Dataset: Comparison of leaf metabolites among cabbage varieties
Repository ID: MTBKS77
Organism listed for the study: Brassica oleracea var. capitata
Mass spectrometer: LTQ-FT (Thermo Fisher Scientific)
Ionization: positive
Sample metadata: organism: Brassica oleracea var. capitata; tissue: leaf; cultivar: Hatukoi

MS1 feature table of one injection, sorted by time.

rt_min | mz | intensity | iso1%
33.66 | 493.117 | 1.5e4 | -
33.66 | 379.029 | 1.2e4 | -
33.66 | 142.097 | 8.9e3 | -
33.66 | 811.877 | 7.9e3 | -
33.69 | 551.351 | 2.8e4 | -
33.69 | 380.037 | 2.0e4 | -
33.69 | 315.093 | 1.8e4 | -
33.69 | 309.997 | 1.5e4 | -
33.69 | 224.185 | 1.3e4 | -
33.69 | 833.471 | 7.2e3 | -
33.75 | 810.955 | 1.0e4 | -
33.75 | 609.234 | 8.9e3 | -
33.79 | 382.029 | 2.3e4 | -
33.79 | 626.278 | 7.7e3 | -
33.82 | 381.035 | 3.4e4 | -
33.82 | 316.282 | 2.3e4 | -
33.82 | 316.278 | 2.0e4 | -
33.82 | 704.522 | 9.5e3 | -
33.82 | 611.263 | 7.8e3 | -
33.85 | 470.357 | 3.4e4 | -
33.85 | 308.000 | 1.6e4 | -
33.85 | 1104.705 | 1.2e4 | -
33.88 | 540.604 | 1.3e4 | -
33.88 | 1119.767 | 9.1e3 | -
33.92 | 688.499 | 1.3e4 | -
33.92 | 726.391 | 7.3e3 | -
33.95 | 378.040 | 4.9e4 | 18
33.95 | 1124.724 | 7.2e3 | -
33.98 | 198.185 | 9.8e3 | -
33.98 | 695.463 | 9.7e3 | -
33.98 | 745.503 | 9.2e3 | -
34.01 | 610.274 | 1.7e4 | -
34.05 | 834.409 | 8.1e3 | -
34.05 | 540.956 | 7.6e3 | -
34.08 | 640.286 | 8.4e3 | -
34.15 | 541.281 | 2.7e4 | -
34.15 | 726.378 | 1.4e4 | -
34.18 | 379.044 | 9.4e3 | -
34.21 | 1126.688 | 1.0e4 | -
34.24 | 224.185 | 1.6e4 | -
34.24 | 812.417 | 1.1e4 | -
34.24 | 1119.767 | 8.4e3 | -
34.28 | 223.527 | 8.9e3 | -
34.31 | 726.325 | 2.0e4 | -
34.31 | 540.603 | 1.1e4 | -
34.31 | 702.475 | 8.0e3 | -
34.34 | 309.997 | 1.7e4 | -
34.34 | 726.345 | 1.6e4 | -
34.38 | 376.042 | 5.0e4 | -
34.38 | 664.491 | 1.8e4 | -
34.38 | 1146.752 | 1.3e4 | -
34.41 | 850.544 | 2.8e4 | -
34.44 | 843.454 | 1.7e4 | -
34.44 | 469.347 | 1.3e4 | -
34.44 | 685.466 | 1.0e4 | -
34.48 | 818.914 | 2.3e4 | -
34.48 | 545.943 | 1.2e4 | -
34.48 | 1118.794 | 9.5e3 | -
34.48 | 1120.654 | 7.7e3 | -
34.51 | 381.035 | 3.7e4 | -
34.51 | 541.281 | 2.6e4 | -
34.51 | 249.206 | 1.7e4 | -
34.51 | 810.453 | 8.0e3 | -
34.54 | 378.039 | 5.0e4 | -
34.54 | 1104.706 | 1.1e4 | -
34.54 | 469.360 | 9.5e3 | -
34.58 | 315.093 | 1.7e4 | -
34.58 | 223.524 | 9.7e3 | -
34.58 | 1124.611 | 8.5e3 | -
34.61 | 834.407 | 1.2e4 | -
34.61 | 377.046 | 1.1e4 | -
34.64 | 709.448 | 7.1e3 | -
34.67 | 608.267 | 1.3e4 | -
34.67 | 728.366 | 1.2e4 | -
34.74 | 1118.646 | 2.5e4 | -
34.74 | 228.195 | 1.8e4 | -
34.74 | 1121.731 | 1.8e4 | -
34.74 | 241.074 | 1.1e4 | -
34.74 | 704.523 | 9.1e3 | -
34.87 | 228.196 | 4.3e4 | -
34.87 | 224.185 | 1.5e4 | -
34.91 | 818.412 | 3.0e4 | -
34.91 | 236.182 | 2.8e4 | -
34.91 | 812.420 | 1.0e4 | -
34.94 | 249.206 | 1.6e4 | -
34.94 | 726.345 | 1.2e4 | -
34.94 | 228.192 | 7.5e3 | -
34.97 | 382.029 | 2.7e4 | -
35.00 | 224.185 | 1.4e4 | -
35.00 | 142.097 | 1.1e4 | -
35.04 | 811.401 | 2.3e4 | -
35.04 | 308.000 | 1.9e4 | -
35.04 | 223.522 | 9.2e3 | -
35.04 | 811.440 | 8.1e3 | -
35.07 | 611.287 | 4.9e4 | -
35.07 | 318.298 | 2.3e4 | -
35.07 | 318.293 | 2.1e4 | -
35.07 | 241.074 | 1.2e4 | -
35.10 | 223.525 | 1.4e4 | -
35.10 | 315.093 | 1.3e4 | -
35.10 | 546.277 | 9.6e3 | -
35.10 | 810.454 | 8.5e3 | -
35.13 | 834.502 | 9.1e3 | -
35.16 | 811.903 | 1.1e4 | -
35.16 | 377.046 | 8.7e3 | -
35.20 | 381.035 | 3.4e4 | -
35.20 | 551.351 | 2.8e4 | -
35.20 | 819.415 | 1.0e4 | -
35.20 | 379.046 | 7.7e3 | -
35.27 | 609.291 | 4.9e4 | -
35.27 | 695.464 | 1.5e4 | -
35.27 | 609.235 | 7.6e3 | -
35.30 | 376.042 | 5.3e4 | -
35.30 | 694.452 | 8.0e3 | -
35.30 | 198.185 | 7.9e3 | -
35.34 | 308.000 | 1.8e4 | -
35.34 | 726.377 | 1.3e4 | -
35.37 | 391.284 | 7.9e3 | -
35.41 | 1133.741 | 1.8e4 | -
35.44 | 381.035 | 3.4e4 | -
35.44 | 308.000 | 1.5e4 | -
35.44 | 727.330 | 9.6e3 | -
35.44 | 834.407 | 8.0e3 | -
35.44 | 833.540 | 7.8e3 | -
35.47 | 380.037 | 2.0e4 | -
35.47 | 315.093 | 1.7e4 | -
35.47 | 540.622 | 7.0e3 | -
35.54 | 833.500 | 1.4e4 | -
35.57 | 249.206 | 1.9e4 | -
35.57 | 726.346 | 1.5e4 | -
35.57 | 610.273 | 1.5e4 | -
35.57 | 1102.622 | 1.0e4 | -
35.61 | 381.035 | 3.2e4 | -
35.61 | 626.278 | 9.7e3 | -
35.64 | 308.000 | 1.7e4 | -
35.64 | 379.029 | 1.3e4 | -
35.67 | 551.351 | 3.2e4 | -
35.67 | 382.029 | 3.1e4 | -
35.67 | 612.289 | 1.2e4 | -
35.71 | 249.206 | 1.5e4 | -
35.71 | 315.093 | 1.4e4 | -
35.71 | 198.185 | 1.1e4 | -
35.71 | 311.995 | 8.4e3 | -
35.74 | 1146.754 | 1.1e4 | -
35.74 | 235.174 | 9.4e3 | -
35.74 | 540.928 | 8.7e3 | -
35.78 | 541.281 | 3.1e4 | -
35.78 | 540.603 | 1.1e4 | -
35.78 | 812.421 | 1.1e4 | -
35.78 | 377.047 | 9.8e3 | -
35.78 | 727.329 | 9.7e3 | -
35.78 | 1134.742 | 7.9e3 | -
35.82 | 381.035 | 3.8e4 | 25
35.82 | 224.185 | 1.7e4 | -
35.82 | 545.944 | 1.6e4 | -
35.82 | 758.569 | 1.0e4 | -
35.82 | 810.956 | 7.4e3 | -
35.85 | 711.482 | 9.0e3 | -
35.88 | 308.000 | 1.7e4 | -
35.88 | 1101.765 | 9.3e3 | -
35.88 | 223.524 | 9.1e3 | -
35.88 | 609.235 | 8.8e3 | -
35.88 | 266.235 | 7.1e3 | -
35.92 | 382.029 | 2.6e4 | -
35.92 | 1132.738 | 2.5e4 | -
35.92 | 573.487 | 1.7e4 | -
35.95 | 677.374 | 5.6e4 | 38
35.95 | 694.400 | 5.4e4 | -
35.95 | 249.206 | 2.5e4 | -
35.95 | 223.527 | 9.7e3 | -
35.95 | 657.265 | 8.8e3 | -
35.99 | 851.548 | 1.8e4 | -
35.99 | 693.448 | 1.7e4 | -
35.99 | 697.481 | 1.1e4 | -
35.99 | 379.044 | 1.0e4 | -
35.99 | 811.439 | 7.1e3 | -
36.02 | 703.510 | 1.8e4 | -
36.02 | 495.114 | 1.8e4 | -
36.02 | 711.463 | 8.6e3 | -
36.06 | 1101.736 | 1.2e4 | -
36.06 | 726.377 | 1.0e4 | -
36.06 | 711.482 | 9.5e3 | -
36.09 | 551.853 | 2.4e4 | -
36.09 | 1124.724 | 8.8e3 | -
36.13 | 729.526 | 1.5e4 | -
36.13 | 685.496 | 9.8e3 | -
36.16 | 609.291 | 4.5e4 | -
36.16 | 835.536 | 7.4e3 | -
36.20 | 725.494 | 1.9e4 | -
36.20 | 610.273 | 1.4e4 | -
36.20 | 235.185 | 8.8e3 | -
36.23 | 449.266 | 1.4e4 | -
36.23 | 657.264 | 8.7e3 | -
36.27 | 704.522 | 1.7e4 | -
36.27 | 834.406 | 9.0e3 | -
36.30 | 726.507 | 3.0e4 | -
36.30 | 1118.764 | 1.5e4 | -
36.30 | 376.287 | 7.0e3 | -
36.34 | 404.204 | 4.5e4 | -
36.34 | 545.944 | 1.4e4 | -
